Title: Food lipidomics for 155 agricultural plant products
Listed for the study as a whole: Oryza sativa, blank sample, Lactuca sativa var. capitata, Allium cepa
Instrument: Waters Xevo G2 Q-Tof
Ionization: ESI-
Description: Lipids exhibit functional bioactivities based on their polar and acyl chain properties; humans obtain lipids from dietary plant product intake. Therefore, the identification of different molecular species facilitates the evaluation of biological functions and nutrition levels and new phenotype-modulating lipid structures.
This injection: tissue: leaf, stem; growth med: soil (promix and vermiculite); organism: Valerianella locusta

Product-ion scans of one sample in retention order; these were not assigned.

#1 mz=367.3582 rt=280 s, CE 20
367.3575 <1000>

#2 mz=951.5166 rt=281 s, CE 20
431.8786 <38>
482.1616 <9>
540.1688 <186>
541.1700 <109>
542.1718 <40>
550.1808 <14>
552.1899 <9>
553.1680 <33>
554.1790 <156>
555.1902 <404>
556.1957 <193>
556.3560 <14>
557.1904 <62>
566.1650 <20>
567.2101 <17>
568.2045 <18>
569.1976 <18>
571.2204 <9>
626.2056 <57>
627.2136 <49>
628.2035 <29>
628.2407 <22>
644.2651 <12>
905.5182 <74>
906.5104 <70>
906.5458 <23>
907.5104 <72>
951.5130 <1000>

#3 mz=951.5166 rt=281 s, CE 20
481.1564 <11>
482.1629 <13>
495.1685 <12>
496.1896 <23>
498.1833 <10>
540.1669 <214>
541.1660 <104>
542.1620 <17>
551.1838 <19>
553.1750 <29>
554.1878 <131>
554.2695 <12>
555.1931 <442>
555.3705 <13>
556.1932 <217>
557.1919 <67>
567.1992 <19>
568.2014 <11>
569.2062 <16>
626.2045 <84>
627.2073 <111>
628.2118 <53>
629.2130 <27>
905.5141 <84>
906.5125 <89>
907.5197 <43>
908.5320 <16>
951.5148 <1000>

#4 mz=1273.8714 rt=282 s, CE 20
367.3624 <33>
540.1726 <13>
541.1642 <7>
550.1907 <6>
554.1862 <6>
555.1912 <151>
556.1478 <66>
556.1964 <48>
557.1919 <8>
567.1986 <6>
569.2156 <5>
626.2028 <19>
627.2058 <29>
628.2398 <11>
765.6760 <6>
905.5129 <60>
905.6439 <7>
906.5106 <36>
1273.8793 <1000>

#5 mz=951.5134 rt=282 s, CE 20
482.1606 <17>
495.1611 <13>
497.1858 <16>
540.1634 <218>
541.1709 <85>
542.1719 <48>
550.1878 <19>
551.1954 <21>
552.1912 <15>
553.1733 <20>
554.1826 <125>
555.1900 <470>
556.1899 <188>
557.1908 <69>
567.1906 <21>
568.1954 <16>
569.2036 <28>
570.2118 <14>
596.1819 <11>
626.2018 <131>
627.2063 <86>
628.2100 <38>
629.2098 <17>
905.5071 <108>
906.5108 <106>
907.5114 <46>
908.5225 <16>
951.5134 <1000>

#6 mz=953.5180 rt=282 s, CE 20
482.1587 <31>
483.1514 <26>
540.1668 <180>
540.1944 <55>
541.1724 <250>
542.1712 <118>
552.1825 <29>
553.1810 <36>
554.1794 <146>
555.1875 <472>
556.1932 <439>
557.1908 <284>
558.1957 <66>
568.1954 <33>
569.2028 <36>
571.2064 <42>
626.2048 <90>
627.2073 <112>
628.2103 <149>
629.1948 <52>
630.2122 <36>
905.5076 <57>
906.5131 <101>
907.5084 <119>
908.5257 <46>
951.5140 <581>
951.7054 <26>
953.5159 <1000>

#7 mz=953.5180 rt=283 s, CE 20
312.8438 <24>
496.1673 <25>
540.1682 <163>
541.1717 <205>
542.1693 <116>
543.1733 <40>
551.1901 <43>
552.1962 <20>
553.1878 <42>
554.1885 <145>
555.1889 <466>
556.1931 <396>
557.1901 <286>
558.1901 <60>
569.1759 <23>
626.1996 <39>
627.2114 <102>
628.2106 <103>
629.2064 <51>
630.2202 <23>
875.5359 <21>
905.5095 <44>
906.5193 <99>
907.5173 <113>
908.5197 <42>
951.5148 <548>
951.7033 <25>
953.5197 <1000>

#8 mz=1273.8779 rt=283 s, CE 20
367.3549 <37>
368.3551 <12>
497.2076 <5>
541.1686 <9>
554.1679 <10>
555.1843 <133>
555.2735 <11>
556.1919 <46>
557.1840 <10>
567.1996 <7>
570.2165 <6>
626.2087 <22>
627.2094 <10>
663.1442 <6>
795.7657 <6>
865.3698 <6>
865.5773 <33>
905.5251 <93>
906.5131 <43>
907.5190 <10>
1266.4764 <5>
1273.8711 <1000>

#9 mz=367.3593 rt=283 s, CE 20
148.8572 <22>
367.3629 <1000>

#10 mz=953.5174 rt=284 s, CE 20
497.1844 <26>
540.1647 <158>
541.1711 <147>
542.1723 <112>
551.1910 <34>
552.1825 <28>
553.1785 <35>
554.1754 <146>
555.1863 <461>
556.1895 <379>
557.1899 <166>
558.1918 <52>
569.1935 <41>
569.3514 <18>
570.2009 <17>
626.2070 <65>
627.2069 <117>
628.2083 <111>
629.2126 <71>
630.2136 <27>
905.5029 <49>
906.4985 <86>
906.5437 <48>
907.5105 <88>
908.5301 <45>
909.5039 <17>
951.5137 <419>
953.5174 <1000>

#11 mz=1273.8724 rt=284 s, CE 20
367.1524 <21>
367.3345 <14>
367.3691 <42>
371.8836 <7>
495.1778 <9>
540.1837 <25>
541.1630 <15>
555.2012 <30>
555.6783 <7>
556.1950 <40>
568.1873 <25>
569.1989 <10>
626.2089 <35>
629.2076 <10>
687.7029 <8>
733.2894 <12>
863.5474 <8>
905.4843 <14>
905.5510 <57>
905.8658 <7>
906.4902 <17>
907.5845 <12>
1034.4810 <7>
1254.5530 <7>
1273.8680 <1000>

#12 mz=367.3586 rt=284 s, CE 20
105.9016 <1000>

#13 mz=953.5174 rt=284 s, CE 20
497.1903 <26>
540.1703 <243>
541.1691 <186>
542.1728 <121>
543.1675 <26>
551.1564 <18>
551.1907 <28>
553.1887 <29>
554.1796 <125>
555.1886 <413>
556.1956 <366>
557.1930 <281>
558.1953 <52>
569.1901 <30>
569.2216 <18>
596.2002 <30>
626.2104 <60>
627.2049 <86>
628.1780 <22>
628.2148 <56>
629.2183 <41>
905.5132 <29>
906.5107 <96>
907.5209 <94>
908.5286 <88>
909.5301 <18>
951.5187 <530>
953.5223 <1000>

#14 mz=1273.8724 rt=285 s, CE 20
367.3498 <43>
498.1961 <70>
553.1750 <41>
554.1675 <54>
555.1913 <23>
555.2318 <18>
556.2111 <81>
626.2140 <20>
627.1909 <35>
628.2343 <18>
838.7427 <49>
905.5356 <71>
906.5345 <22>
906.5853 <25>
907.5520 <28>
1166.6262 <40>
1273.8737 <1000>

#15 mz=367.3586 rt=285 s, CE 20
309.2404 <1000>

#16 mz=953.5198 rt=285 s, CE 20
540.1652 <223>
541.1710 <216>
541.8094 <19>
542.1680 <100>
552.1815 <21>
553.1845 <40>
554.1862 <111>
555.1860 <408>
556.1899 <428>
557.1617 <56>
557.1967 <118>
558.1571 <19>
558.1971 <61>
569.1979 <19>
595.1820 <21>
596.1884 <20>
626.2036 <86>
627.2082 <139>
628.2189 <70>
628.3511 <24>
629.2266 <24>
905.4940 <35>
906.5115 <79>
907.5203 <103>
908.5095 <66>
909.5190 <37>
951.5154 <499>
953.5150 <1000>

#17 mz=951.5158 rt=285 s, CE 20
497.2004 <13>
540.1650 <189>
541.1792 <99>
542.1667 <19>
545.7144 <24>
551.2004 <22>
552.1884 <10>
553.1778 <28>
554.1801 <126>
555.1903 <387>
556.1862 <173>
557.1959 <63>
558.3730 <12>
569.2073 <17>
613.2181 <8>
626.2033 <82>
627.2073 <63>
628.2151 <40>
630.2231 <9>
663.7528 <8>
905.5073 <115>
906.5132 <60>
907.5114 <49>
908.4804 <8>
908.5511 <8>
909.5536 <9>
951.5140 <1000>

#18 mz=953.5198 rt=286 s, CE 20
481.1515 <42>
497.1514 <45>
498.1841 <28>
502.3775 <30>
540.1676 <164>
541.1642 <206>
542.1675 <66>
551.1947 <26>
553.1622 <76>
554.1863 <152>
555.1874 <402>
556.1862 <321>
556.3746 <25>
557.1799 <259>
558.1906 <32>
569.1895 <25>
626.2155 <128>
627.2175 <104>
628.2019 <110>
629.2333 <30>
830.4894 <30>
905.4943 <47>
906.5016 <115>
907.5099 <93>
908.5389 <29>
909.5242 <46>
951.5128 <581>
953.5167 <1000>

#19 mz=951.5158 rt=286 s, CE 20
510.5077 <39>
540.1669 <221>
541.1647 <115>
542.1770 <37>
551.2075 <31>
553.1801 <41>
554.1827 <116>
555.1904 <451>
555.3108 <19>
555.4515 <37>
556.1873 <195>
557.1859 <59>
557.2129 <29>
568.2087 <27>
569.1913 <24>
609.2022 <18>
626.2056 <107>
627.2190 <89>
628.2120 <76>
629.2291 <36>
785.4475 <22>
804.3276 <25>
905.5071 <138>
906.5165 <78>
906.5833 <25>
907.5103 <66>
908.5215 <19>
951.5156 <1000>

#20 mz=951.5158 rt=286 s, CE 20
495.1602 <13>
497.1861 <22>
523.1680 <13>
540.1655 <137>
541.1747 <86>
542.1718 <17>
551.1843 <17>
553.1799 <21>
554.1851 <104>
555.1923 <350>
556.1917 <191>
557.1877 <76>
568.1944 <15>
569.2017 <16>
569.2405 <11>
613.1920 <11>
626.1995 <65>
627.1982 <61>
628.2138 <58>
629.2065 <13>
630.2407 <11>
882.4196 <19>
905.5179 <104>
906.5048 <81>
906.8001 <17>
907.5160 <44>
908.5322 <16>
951.5182 <1000>

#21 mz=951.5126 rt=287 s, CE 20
523.1795 <18>
540.1646 <192>
541.1649 <71>
542.1490 <32>
542.1900 <29>
550.1914 <22>
553.1726 <63>
554.1749 <274>
555.1901 <458>
556.1940 <203>
556.5184 <32>
557.1949 <120>
569.2021 <26>
570.2033 <25>
595.2114 <22>
612.2090 <24>
626.1992 <63>
627.1924 <32>
627.2278 <56>
628.2146 <51>
850.6293 <17>
877.6463 <23>
905.5092 <113>
906.5026 <54>
907.5165 <41>
908.5169 <18>
941.5985 <19>
951.5140 <1000>

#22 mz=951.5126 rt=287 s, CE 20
481.1794 <39>
495.5772 <18>
497.1998 <18>
522.2001 <14>
523.1869 <13>
540.1640 <226>
541.1454 <49>
541.1854 <63>
542.1819 <29>
551.2136 <14>
552.2084 <13>
553.1678 <42>
554.1841 <148>
555.1896 <505>
556.1910 <109>
557.1915 <16>
558.1778 <14>
567.1855 <42>
570.2037 <14>
596.1882 <22>
626.1743 <15>
626.2177 <62>
627.2015 <77>
628.2086 <81>
905.5013 <123>
906.5087 <113>
907.5112 <57>
951.5146 <1000>

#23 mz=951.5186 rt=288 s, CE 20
523.1902 <21>
540.1728 <192>
541.1682 <75>
542.1722 <21>
551.1862 <26>
551.2291 <31>
552.1791 <18>
553.1880 <18>
554.1813 <67>
555.0966 <24>
555.1853 <331>
556.1962 <242>
557.1863 <86>
569.1973 <18>
579.2124 <13>
595.1794 <19>
626.2017 <87>
627.2112 <34>
628.2084 <33>
629.2148 <31>
636.2205 <54>
905.4414 <17>
905.5107 <39>
906.4891 <32>
906.5467 <22>
907.5169 <48>
908.5107 <31>
951.5181 <1000>

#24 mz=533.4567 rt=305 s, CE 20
125.0223 <162>
148.0481 <19>
321.7857 <73>
447.4503 <91>
448.4792 <19>
490.4878 <51>
533.4603 <1000>

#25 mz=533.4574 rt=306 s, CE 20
122.9751 <167>
125.0274 <254>
126.0306 <214>
167.0506 <214>
169.8284 <143>
180.0280 <222>
402.7049 <159>
437.6739 <183>
447.4002 <246>
447.4513 <508>
447.5051 <278>
476.2056 <214>
491.4587 <1000>
492.4661 <357>

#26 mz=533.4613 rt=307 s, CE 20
125.0251 <148>
407.4308 <42>
416.8408 <16>
448.4742 <17>
490.4762 <18>
491.4464 <114>
533.4620 <1000>

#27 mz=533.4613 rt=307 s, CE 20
125.0170 <121>
125.0250 <167>
126.0252 <16>
257.9464 <15>
312.1537 <15>
357.7281 <19>
447.4574 <20>
448.4716 <23>
492.4663 <28>
533.4578 <1000>

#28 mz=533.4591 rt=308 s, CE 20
125.0234 <157>
151.1734 <24>
187.0947 <24>
259.0245 <122>
382.7274 <30>
447.4593 <318>
455.0693 <52>
488.3864 <24>
492.4425 <42>
517.5307 <36>
533.4593 <1000>

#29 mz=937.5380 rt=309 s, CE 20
346.4148 <9>
482.1888 <20>
483.1913 <16>
509.2167 <10>
526.1918 <146>
527.1876 <86>
528.1826 <25>
539.2125 <19>
540.2110 <78>
541.2083 <412>
542.2195 <159>
543.2094 <28>
563.1930 <14>
582.2025 <9>
595.2375 <17>
596.2203 <13>
612.2200 <42>
613.2318 <20>
614.2614 <11>
615.2397 <20>
703.4997 <11>
891.3744 <12>
891.5115 <74>
892.5416 <94>
892.7051 <16>
893.5401 <31>
893.5864 <15>
937.5383 <1000>

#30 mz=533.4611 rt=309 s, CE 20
125.0186 <1000>
125.0254 <707>
407.6881 <279>
408.4361 <176>
435.4464 <164>
491.4396 <243>
524.7506 <170>

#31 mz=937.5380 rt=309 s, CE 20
467.1700 <9>
483.2022 <6>
526.1896 <114>
527.1896 <59>
528.1843 <17>
537.2106 <6>
538.2168 <7>
539.1996 <17>
540.2053 <63>
541.2088 <266>
542.2186 <107>
542.7919 <12>
543.2131 <53>
563.1839 <8>
595.2255 <10>
612.2339 <56>
613.2363 <49>
614.2341 <34>
667.4639 <8>
692.8094 <23>
891.5412 <80>
892.5342 <61>
893.5454 <31>
894.5727 <8>
922.8842 <13>
937.5348 <1000>

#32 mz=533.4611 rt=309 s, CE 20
125.0224 <79>
393.4815 <76>
488.8988 <76>
489.4817 <65>
490.4557 <108>
491.4379 <87>
533.4576 <1000>

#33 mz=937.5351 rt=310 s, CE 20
509.1950 <9>
526.1903 <113>
527.1907 <57>
528.1973 <23>
536.2083 <12>
537.2142 <8>
539.1956 <21>
540.2054 <69>
541.2120 <328>
542.2161 <152>
543.2131 <56>
563.1918 <7>
582.2072 <7>
612.2274 <56>
613.2317 <77>
614.2407 <27>
615.2347 <9>
891.5356 <90>
892.5339 <77>
893.5331 <44>
937.5395 <1000>

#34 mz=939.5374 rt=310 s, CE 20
483.2068 <13>
484.2153 <12>
526.1862 <114>
527.1945 <134>
528.1898 <82>
529.1929 <21>
537.2122 <15>
539.2007 <19>
540.2029 <72>
541.2095 <287>
542.2136 <305>
543.2097 <164>
544.2142 <40>
583.2092 <12>
595.2302 <12>
612.2257 <38>
613.2299 <64>
614.2288 <86>
615.2334 <31>
891.5310 <33>
892.5316 <100>
893.5397 <61>
894.5350 <28>
937.5381 <529>
939.5391 <1000>

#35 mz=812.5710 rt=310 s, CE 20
158.9746 <552>
277.2237 <358>
312.6797 <776>
325.3063 <403>
345.1270 <716>
345.3018 <1000>
524.2153 <284>
741.4461 <642>
741.5123 <657>

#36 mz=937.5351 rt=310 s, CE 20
468.1815 <8>
469.1920 <7>
483.2000 <12>
509.1854 <7>
526.1867 <140>
527.1923 <67>
528.1895 <26>
536.2118 <12>
537.2195 <10>
538.2128 <7>
539.1969 <19>
540.2025 <72>
541.2111 <311>
542.2144 <143>
543.2126 <57>
595.2292 <8>
612.2245 <50>
613.2296 <57>
614.2370 <37>
615.2294 <13>
891.5295 <92>
892.5332 <57>
893.5331 <39>
937.5370 <1000>

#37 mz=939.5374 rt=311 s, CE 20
468.1766 <10>
483.1992 <13>
526.1884 <129>
527.1907 <129>
528.1879 <76>
529.1904 <17>
537.2093 <20>
538.2181 <16>
539.1964 <31>
540.2017 <76>
541.2100 <302>
542.2107 <310>
543.2108 <169>
544.2137 <51>
564.1979 <11>
581.2076 <15>
612.2264 <38>
613.2298 <86>
614.2324 <64>
615.2341 <42>
891.5242 <42>
892.5300 <113>
893.5311 <82>
894.5457 <43>
937.5343 <488>
939.5380 <1000>

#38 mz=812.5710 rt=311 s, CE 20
312.2966 <1000>
323.3328 <419>
325.3013 <419>
462.2390 <535>
489.2558 <582>
630.5868 <558>
632.5765 <419>
682.3901 <744>
742.4791 <582>

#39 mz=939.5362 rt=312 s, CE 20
483.2022 <15>
526.1871 <133>
527.1923 <135>
528.1858 <64>
529.1935 <13>
536.2025 <15>
537.2092 <20>
538.2194 <15>
539.1949 <16>
540.2030 <79>
541.2104 <338>
542.2133 <307>
543.2108 <176>
544.2139 <42>
612.2275 <40>
613.2277 <79>
614.2313 <73>
615.2368 <30>
891.5292 <43>
892.5323 <108>
893.5345 <88>
894.5323 <31>
895.5440 <14>
937.5348 <543>
939.5375 <1000>

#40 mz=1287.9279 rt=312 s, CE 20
178.8332 <10>
395.3919 <107>
396.3899 <13>
485.2195 <7>
541.2095 <60>
542.2161 <32>
543.2092 <19>
579.2880 <7>
596.2192 <26>
612.2114 <8>
637.6211 <6>
744.7472 <18>
812.7885 <5>
891.5296 <45>
892.5291 <28>
893.5575 <26>
1100.7397 <5>
1236.9420 <7>
1253.0399 <9>
1287.9230 <1000>

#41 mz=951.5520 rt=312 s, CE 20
468.1776 <38>
470.1645 <11>
483.2017 <71>
484.2010 <11>
509.1864 <29>
526.1850 <107>
527.1883 <58>
528.1927 <34>
537.2186 <29>
539.1899 <11>
540.1884 <29>
540.2201 <17>
541.2155 <339>
542.2112 <117>
543.2110 <81>
555.1863 <56>
556.2066 <16>
564.1951 <11>
580.2121 <14>
582.2130 <54>
596.7395 <11>
612.2360 <106>
613.2297 <36>
615.2399 <12>
891.5265 <89>
892.5399 <59>
893.5430 <21>
951.5511 <1000>

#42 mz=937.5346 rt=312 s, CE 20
468.1824 <7>
483.2018 <13>
495.2059 <6>
509.1946 <9>
526.1876 <124>
527.1904 <60>
528.1871 <22>
536.2068 <10>
537.2151 <15>
538.2151 <7>
539.1992 <18>
540.2027 <70>
541.2101 <279>
542.2147 <137>
543.2115 <52>
563.1924 <6>
580.1951 <7>
595.2229 <10>
596.2263 <6>
612.2256 <52>
613.2299 <57>
614.2308 <30>
615.2374 <8>
891.5298 <95>
892.5333 <59>
893.5339 <35>
937.5356 <1000>

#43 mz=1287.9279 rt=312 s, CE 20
203.0452 <7>
394.3858 <68>
395.3894 <168>
396.3755 <21>
396.4034 <34>
468.1852 <13>
470.1815 <39>
483.1784 <10>
483.2124 <13>
484.2111 <13>
509.1887 <7>
515.1997 <7>
524.1713 <8>
528.2126 <15>
541.2057 <132>
542.2567 <8>
543.2137 <14>
553.2180 <9>
614.2283 <8>
685.7166 <8>
807.5952 <8>
891.5163 <44>
892.5018 <10>
892.5897 <14>
938.5469 <11>
1265.9341 <42>
1274.3962 <11>
1287.9274 <1000>

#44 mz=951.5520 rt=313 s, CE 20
468.2021 <23>
483.2067 <21>
509.1920 <9>
526.1917 <166>
527.1866 <62>
528.1844 <19>
536.2061 <15>
539.2055 <40>
540.1995 <85>
540.2417 <14>
541.2038 <330>
542.2074 <153>
543.2166 <55>
553.2197 <12>
556.2100 <31>
563.1964 <9>
595.2112 <9>
612.2146 <25>
612.2507 <17>
613.2215 <38>
614.2251 <49>
655.2509 <13>
876.4839 <9>
891.5270 <58>
891.7011 <38>
892.5300 <115>
893.5530 <33>
951.5526 <1000>

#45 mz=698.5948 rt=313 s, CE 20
652.5958 <1000>

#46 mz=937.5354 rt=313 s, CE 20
483.2040 <11>
526.1855 <128>
527.1912 <54>
528.1864 <27>
536.2071 <8>
537.2105 <17>
539.1991 <19>
540.2031 <73>
541.2107 <298>
542.2130 <137>
543.2103 <53>
554.2137 <7>
563.1941 <9>
580.1989 <6>
581.2070 <7>
595.2271 <8>
596.2209 <6>
612.2234 <50>
613.2298 <55>
614.2324 <33>
615.2359 <10>
891.5308 <96>
892.5334 <62>
893.5325 <32>
937.5346 <1000>

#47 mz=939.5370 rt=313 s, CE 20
483.2038 <17>
484.2086 <12>
509.1867 <12>
526.1884 <154>
527.1889 <136>
528.1881 <90>
529.1918 <17>
537.2157 <20>
538.2151 <17>
539.1947 <27>
540.1998 <69>
541.2098 <339>
542.2122 <318>
543.2107 <183>
544.2144 <48>
612.2230 <50>
613.2310 <77>
614.2315 <71>
615.2325 <35>
891.5288 <50>
892.5337 <117>
893.5309 <81>
894.5343 <35>
895.5482 <12>
937.5337 <546>
939.5365 <1000>

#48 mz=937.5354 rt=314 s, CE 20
483.2073 <12>
509.1822 <7>
526.1857 <133>
527.1885 <63>
528.1873 <23>
536.2073 <7>
537.2162 <16>
539.1955 <17>
540.2020 <65>
541.2097 <297>
542.2117 <140>
543.2125 <54>
544.2068 <6>
563.1981 <9>
581.2004 <6>
582.2034 <7>
595.2191 <9>
612.2227 <52>
613.2319 <58>
614.2347 <31>
615.2349 <11>
891.5289 <84>
892.5332 <65>
893.5341 <34>
937.5328 <1000>

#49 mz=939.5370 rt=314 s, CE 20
482.2039 <11>
483.2055 <14>
484.2095 <19>
526.1886 <145>
527.1910 <151>
528.1909 <77>
529.1920 <22>
537.2198 <18>
538.2169 <16>
539.2040 <26>
540.2057 <87>
541.2108 <318>
542.2143 <297>
543.2123 <181>
544.2142 <50>
612.2292 <47>
613.2306 <92>
614.2372 <75>
615.2335 <34>
891.5266 <44>
892.5369 <115>
893.5322 <84>
894.5380 <35>
937.5381 <537>
939.5399 <1000>

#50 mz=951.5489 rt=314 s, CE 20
468.1785 <18>
468.2143 <8>
483.2084 <16>
484.2153 <14>
526.1816 <183>
527.1918 <72>
528.1924 <21>
537.2214 <7>
539.1969 <10>
540.2040 <74>
541.2152 <167>
542.0249 <9>
542.2212 <113>
543.2156 <49>
555.1959 <8>
582.1776 <18>
596.2411 <9>
612.2189 <32>
613.2394 <46>
614.2432 <20>
615.2343 <12>
615.2728 <7>
891.5117 <41>
892.5251 <66>
892.5601 <30>
893.5503 <8>
949.6968 <8>
951.5543 <1000>

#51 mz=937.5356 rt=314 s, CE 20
468.1803 <7>
483.2001 <12>
509.1890 <10>
526.1868 <135>
527.1887 <73>
528.1860 <23>
536.2077 <11>
537.2147 <15>
539.1996 <19>
540.2034 <74>
541.2099 <317>
542.2137 <150>
543.2125 <54>
581.1947 <7>
582.2094 <8>
595.2269 <10>
612.2235 <52>
613.2318 <63>
614.2290 <31>
615.2337 <14>
891.5298 <78>
892.5312 <54>
893.5331 <35>
937.5357 <1000>
